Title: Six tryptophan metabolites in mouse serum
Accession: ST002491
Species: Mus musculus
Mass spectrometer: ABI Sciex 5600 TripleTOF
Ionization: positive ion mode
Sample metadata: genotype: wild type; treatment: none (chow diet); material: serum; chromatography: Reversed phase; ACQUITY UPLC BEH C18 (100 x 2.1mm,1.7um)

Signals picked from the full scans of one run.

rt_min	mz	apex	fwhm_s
11.35	311.1454	4.6e3	16
11.35	560.2600	4.1e3	52
11.35	473.3252	2.9e3	13
11.44	389.2676	5.6e4	10
11.44	371.2575	2.2e4	10
11.44	429.2601	1.4e4	10
11.44	923.5686	1.2e4	10
11.44	424.3042	9.1e3	13
11.44	485.2336	2.8e3	13
11.44	542.2428	2.6e3	13
11.48	391.2836	6.2e4	8
11.48	373.2733	4.5e4	8
11.48	355.2627	1.7e4	13
11.48	441.2080	8.9e3	16
11.48	432.2794	8.2e3	8
11.48	631.3436	3.2e3	16
11.53	397.1824	2.3e4	8
11.53	455.3140	5.8e3	8
11.53	473.3242	5.3e3	8
11.53	407.2785	2.5e3	23
11.57	502.3112	5.7e3	8
11.57	339.1767	5.6e3	10
11.57	383.2029	2.6e3	21
11.61	444.3090	2.5e3	10
11.66	228.1955	1.8e4	10
11.66	250.1776	1.1e4	10
11.70	355.2086	4.8e4	16
11.70	315.2163	2.5e4	13
11.70	378.2841	3.2e3	18
11.70	333.2262	2.3e3	10
11.74	311.1827	7.8e4	10
11.74	312.1865	4.5e4	10
11.74	271.1901	3.1e4	10
11.74	289.2006	3.1e4	10
11.74	411.1979	3.0e4	10
11.74	389.2166	8.1e3	10
11.74	229.1426	8.0e3	8
11.74	371.2052	3.2e3	8
11.87	373.2733	3.7e3	10
11.92	371.2573	5.0e3	10
11.92	429.2600	3.0e3	10
11.96	311.1830	1.7e4	10
11.96	271.1903	8.5e3	10
12.00	411.1977	1.8e5	8
12.00	389.2163	8.5e4	8
12.00	483.2560	2.1e4	10
12.00	257.1746	1.2e4	8
12.00	443.2630	8.9e3	16
12.00	406.2428	8.7e3	8
12.00	461.2736	7.7e3	8
12.00	275.1847	2.7e3	8
12.04	455.2237	1.2e4	16
12.09	429.2603	8.8e3	10
12.09	389.2677	8.4e3	16
12.09	429.2982	6.5e3	10
12.09	371.2567	5.9e3	10
12.09	353.2454	3.0e3	13
12.09	487.3042	2.8e3	16
12.13	512.3327	2.9e3	10
12.22	481.2659	8.7e3	13
12.22	463.2561	8.6e3	13
12.22	309.1304	3.7e3	8
12.22	539.2653	3.5e3	8
12.22	323.1826	2.3e3	13
12.26	353.1926	2.3e4	10
12.26	397.2182	4.2e3	10
12.26	423.1978	2.4e3	8
12.30	425.2135	1.3e5	10
12.30	420.2581	8.5e3	10
12.30	397.1835	2.8e3	13
12.35	373.2729	2.7e5	8
12.35	355.2623	2.0e5	8
12.35	403.2318	6.4e4	8
12.35	908.5867	5.4e4	8
12.35	431.2749	3.0e4	8
12.35	385.2214	1.5e4	10
12.35	426.3207	1.5e4	8
12.35	257.1740	7.7e3	8
12.35	448.2881	7.3e3	13
12.35	781.5549	4.2e3	10
12.39	463.2633	4.5e3	16
12.39	997.5813	4.1e3	28
12.43	464.2813	3.5e5	16
12.43	522.2838	4.8e4	18
12.43	368.2782	8.7e3	8
12.43	558.3173	6.8e3	16
12.43	504.2737	6.3e3	13
12.43	544.2654	5.5e3	18
12.43	517.3294	4.7e3	34
12.43	481.2782	4.2e3	16
12.43	981.5825	3.3e3	16
12.43	470.5347	2.3e3	16
12.43	556.2197	2.3e3	31
12.48	325.1968	4.5e4	10
12.48	285.2042	3.5e4	10
12.48	303.2154	2.8e4	10
12.48	536.3327	1.8e4	10
12.48	357.2777	4.5e3	13
12.48	431.3137	4.0e3	13
12.48	519.3240	3.2e3	10
12.48	413.3039	2.8e3	8
12.52	469.2394	3.6e4	10
12.52	429.2475	2.5e4	10
12.52	344.2788	1.0e4	16
12.52	437.2127	5.3e3	10
12.52	447.2570	4.8e3	13
12.52	415.2310	3.8e3	10
12.52	998.5840	2.9e3	26
12.52	489.3109	2.4e3	13
12.56	615.3494	6.0e3	13
12.56	415.3197	5.6e3	10
12.61	417.3347	2.5e3	41
12.65	439.2289	2.2e5	8
12.65	417.2468	1.4e5	8
12.65	229.1425	9.9e3	21
12.65	463.3065	6.3e3	16
12.69	411.2351	6.2e3	8
12.69	455.3141	4.7e3	13
12.69	358.2945	2.9e3	8
12.74	501.3058	1.3e5	16
12.74	524.2824	6.1e3	16
12.74	394.2935	4.3e3	10
12.74	371.2424	2.4e3	10
12.78	500.3024	1.8e5	23
12.78	999.5961	6.5e4	18
12.78	584.3319	4.1e4	10
12.78	560.3318	2.0e4	8
12.78	370.2938	1.8e4	10
12.78	451.2286	2.7e3	16
12.82	482.2917	7.4e4	41
12.82	339.2134	1.1e4	10
12.82	615.3493	8.6e3	21
12.82	542.3219	5.1e3	18
12.82	443.2615	5.0e3	18
12.82	597.2482	4.8e3	28
12.82	488.3182	3.4e3	10
12.82	629.3284	3.1e3	18
12.82	655.3421	2.6e3	21
12.82	460.2883	2.3e3	23
12.86	502.3031	2.4e4	21
12.86	429.2977	2.4e3	16
12.91	476.3198	1.7e4	8
12.91	257.1735	4.9e3	13
12.95	497.2896	1.1e4	21
12.95	562.3487	5.7e3	18
12.95	479.2819	3.8e3	31
13.04	425.2502	8.1e3	10
13.08	415.2106	1.1e5	8
13.08	437.1925	5.5e4	10
13.08	460.2691	2.6e4	13
13.08	613.3347	1.1e4	13
13.08	369.3506	8.5e3	83
13.12	337.2344	3.9e3	10
13.17	467.2599	5.2e5	8
13.17	490.3356	2.2e4	8
13.17	398.3258	1.9e4	16
13.17	501.1972	1.9e4	8
13.25	492.3099	3.1e3	18
13.30	415.3189	4.1e3	10
13.30	441.3339	3.7e3	8
13.30	480.2750	2.4e3	21
13.34	807.5692	2.1e5	36
13.34	257.1740	1.9e4	8
13.43	828.5476	2.2e4	47
13.43	613.3343	1.4e4	10
13.43	357.2772	1.2e4	8
13.43	504.3495	7.5e3	16
13.43	457.3294	2.7e3	31
13.47	468.3059	5.5e4	13
13.51	542.3222	2.1e5	8
13.51	564.3038	1.8e4	8
13.56	518.3219	6.6e4	10
13.56	540.3044	6.7e3	10
13.60	759.5701	3.4e5	23
13.60	820.5806	3.4e3	44
13.60	277.2155	3.1e3	16
13.60	478.3266	3.1e3	41
13.60	538.4214	3.0e3	13
13.64	806.5665	2.4e5	49
13.64	228.1955	2.3e3	13
13.69	494.3219	1.4e5	10
13.69	516.3043	1.3e4	10
13.69	792.5692	4.4e3	18
13.69	790.5562	3.3e3	26
13.73	780.5485	3.5e4	47
13.73	678.4647	3.5e3	13
13.77	301.2147	1.8e5	10
13.77	341.2066	3.3e4	10
13.77	758.6682	2.8e3	21
13.81	568.3374	5.6e5	8
13.81	526.2909	9.2e4	16
13.81	590.3193	3.7e4	8
13.81	548.2727	3.7e3	16
13.81	730.5367	2.5e3	44
13.86	504.3042	4.5e3	10
13.90	544.3375	6.6e5	10
13.90	545.3410	5.7e5	10
13.90	478.2908	2.6e4	8
13.90	502.2907	2.5e4	16
13.90	566.3192	2.0e4	16
13.90	615.3507	4.7e3	16
13.90	613.8730	3.3e3	21
13.94	520.3377	1.6e6	8
13.94	542.3205	5.2e4	10
13.94	588.3728	8.8e3	16
13.99	833.5848	8.8e3	26
13.99	790.5649	3.1e3	18
13.99	822.5703	3.0e3	13
13.99	482.2885	2.9e3	34
13.99	705.5733	2.5e3	18
14.03	759.5699	4.8e5	23
14.03	511.3064	4.9e3	26
14.03	792.5779	3.8e3	28
14.03	890.7603	3.4e3	18
14.03	343.2832	2.7e3	31
14.07	570.3531	6.1e4	16
14.07	508.3384	3.1e4	8
14.07	815.6336	3.2e3	18
14.12	496.3379	6.4e5	8
14.12	327.2311	9.7e4	10
14.12	518.3192	4.2e4	8
14.12	367.2232	2.0e4	10
14.16	832.5803	1.1e4	83
14.16	732.5481	4.3e3	23
14.16	818.5884	3.7e3	28
14.20	758.5665	6.3e5	23
14.20	784.5813	8.1e4	23
14.20	782.5652	5.9e4	23
14.20	756.5498	8.3e3	28
14.20	766.5479	6.6e3	31
14.20	834.5926	3.8e3	47
14.20	820.5832	3.7e3	21
14.20	603.2440	3.3e3	18
14.20	493.2985	3.1e3	23
14.20	854.5559	2.4e3	26
14.25	303.2311	4.4e5	10
14.25	546.3537	3.4e5	8
14.25	780.5480	1.0e5	13
14.25	343.2237	6.3e4	8
14.25	568.3350	5.6e4	8
14.25	828.5470	2.6e4	16
14.25	804.5468	9.0e3	13
14.25	757.5540	6.8e3	28
14.25	790.6199	4.1e3	21
14.25	756.1590	3.9e3	10
14.25	725.5497	3.3e3	21
14.25	831.5635	2.6e3	16
14.29	395.2211	3.5e3	23
14.33	993.6751	2.2e5	8
14.33	454.2910	3.3e4	10
14.38	496.3374	1.7e6	8
14.38	518.3192	4.9e4	10
14.38	562.8333	6.8e3	10
14.38	502.8048	5.6e3	8
14.38	478.3273	5.1e3	23
14.38	276.6320	2.6e3	21
14.38	614.4143	2.4e3	21
14.42	524.3683	3.0e3	39
14.42	655.4126	3.0e3	21
14.42	841.3313	3.0e3	13
14.42	370.3526	2.8e3	13
14.46	761.5746	1.3e4	70
14.46	756.5499	6.7e3	54
14.46	455.3121	4.6e3	21
14.51	305.2471	3.4e4	8
14.59	668.9235	2.6e3	16
14.63	522.3538	9.8e5	8
14.63	523.3577	7.7e5	8
14.63	544.3357	5.8e4	10
14.63	289.6410	5.6e3	10
14.68	572.3680	5.6e3	16
14.68	480.3424	4.0e3	8
14.68	765.5240	3.3e3	10
14.68	762.5782	3.2e3	54
14.68	407.7498	2.9e3	23
14.68	756.1485	2.9e3	41
14.72	482.3586	3.2e4	10
14.72	504.3405	4.9e3	13
14.72	770.5616	2.6e3	16
14.76	343.2848	1.3e4	41
14.76	840.2783	6.8e3	16
14.76	725.5532	5.4e3	41
14.76	841.3357	3.9e3	16
14.76	867.6425	2.5e3	21
14.76	621.3939	2.5e3	13
14.81	305.2466	1.1e4	8
14.81	608.4623	2.9e3	23
14.81	790.6101	2.9e3	23
14.85	703.5715	5.9e4	52
14.85	726.5519	2.9e3	21
14.85	818.6024	2.7e3	31
14.94	548.3680	4.5e4	10
14.94	464.3113	3.5e3	8
14.94	820.5789	3.0e3	23
14.94	831.5739	2.8e3	16
14.94	815.6311	2.6e3	41
14.94	398.7599	2.3e3	44
14.98	510.3533	8.6e4	8
14.98	508.3730	9.7e3	8
15.02	532.3340	8.1e3	10
15.07	757.5598	3.1e3	36
15.11	758.5665	5.5e5	83
15.11	760.5725	6.9e4	80
15.11	802.5364	6.8e3	21
15.11	466.2927	2.5e3	26
15.15	283.2620	2.7e4	16
15.15	265.2512	1.3e4	16
15.15	830.5620	8.4e3	65
15.15	732.5501	7.3e3	85
15.15	380.2092	4.0e3	23
15.15	822.5904	2.5e3	31
15.15	858.5929	2.3e3	28
15.20	780.5492	9.0e4	57
15.20	766.5522	6.7e3	78
15.20	439.3178	4.1e3	10
15.20	824.5613	2.5e3	13
15.20	791.6220	2.4e3	21
15.28	536.3675	5.8e3	10
15.33	277.2153	1.1e4	8
15.33	733.5521	4.2e3	88
15.37	787.5895	4.1e3	65
15.37	770.5658	2.6e3	80
15.41	759.5701	5.7e5	49
15.41	765.5260	2.8e3	47
15.45	524.3690	3.0e5	8
15.45	546.3518	2.3e4	8
15.45	482.3221	8.7e3	8
15.54	677.4466	7.8e3	8
15.67	789.6156	1.4e4	73
15.67	764.5181	3.7e3	67
15.67	791.5591	2.5e3	28
15.84	482.3220	4.1e4	10
15.84	290.6485	4.6e3	16
15.84	311.1617	2.5e3	10
15.89	524.3687	1.4e6	10
15.89	546.3504	6.9e4	13
15.89	552.3268	1.3e4	10
15.89	506.3581	5.0e3	10
15.89	531.0127	4.6e3	10
15.89	532.0274	3.5e3	10
15.89	747.5676	3.0e3	44
15.89	281.6620	2.7e3	13
15.89	291.6461	2.4e3	10
15.93	748.5228	2.9e3	70
15.97	787.5902	3.6e3	57
15.97	866.5765	2.5e3	26
16.02	403.2823	2.3e4	16
16.02	478.3257	3.2e3	13
16.02	481.2951	2.3e3	57
16.10	782.5655	2.0e5	88
16.10	304.2343	8.3e4	8
16.10	802.5328	7.2e3	36
16.15	303.2310	1.3e5	10
16.15	285.2199	7.8e3	16
16.15	359.1505	5.7e3	13
16.15	764.5171	2.8e3	26
16.15	361.1462	2.8e3	10
16.19	550.3830	2.7e4	10
16.19	572.3684	3.0e3	10
16.19	352.3201	2.8e3	13
16.27	355.2822	1.4e4	10
16.27	337.2720	5.3e3	10
16.36	279.2312	1.3e5	10
16.36	804.5478	4.3e4	49
16.36	335.1503	7.4e3	10
16.36	261.2206	5.5e3	10
16.36	826.5305	3.4e3	13
16.36	803.5341	3.3e3	44
16.40	689.5547	4.7e3	39
16.40	793.5650	3.0e3	8
16.45	466.3265	3.7e3	10
16.45	429.3708	2.7e3	80
16.53	510.3889	9.6e3	10
16.58	261.2204	3.3e3	10
16.62	650.4352	8.3e3	10
16.62	538.3835	3.8e3	18
16.62	672.4169	2.6e3	10
16.66	783.5690	1.6e5	52
16.66	355.2828	1.0e5	10
16.66	377.2647	4.9e4	10
16.66	263.2357	3.1e4	10
16.66	337.2722	3.1e4	10
16.66	383.2424	1.1e4	10
16.66	245.2256	7.4e3	10
16.66	384.2416	6.0e3	10
16.66	374.2559	2.4e3	10
16.79	367.1874	4.3e3	10
16.88	443.3324	3.8e3	21
16.88	398.3389	2.4e3	85
17.01	538.3842	2.5e4	10
17.01	317.2462	7.3e3	10
17.01	560.3662	2.6e3	13
17.01	399.3063	2.4e3	23
17.14	764.5230	3.2e3	16
17.18	329.2464	3.5e5	10
17.18	330.2500	1.3e5	10
17.18	338.3404	1.1e5	21
17.18	804.5475	4.1e4	18
17.18	830.5614	2.9e4	21
17.18	813.6796	2.6e4	21
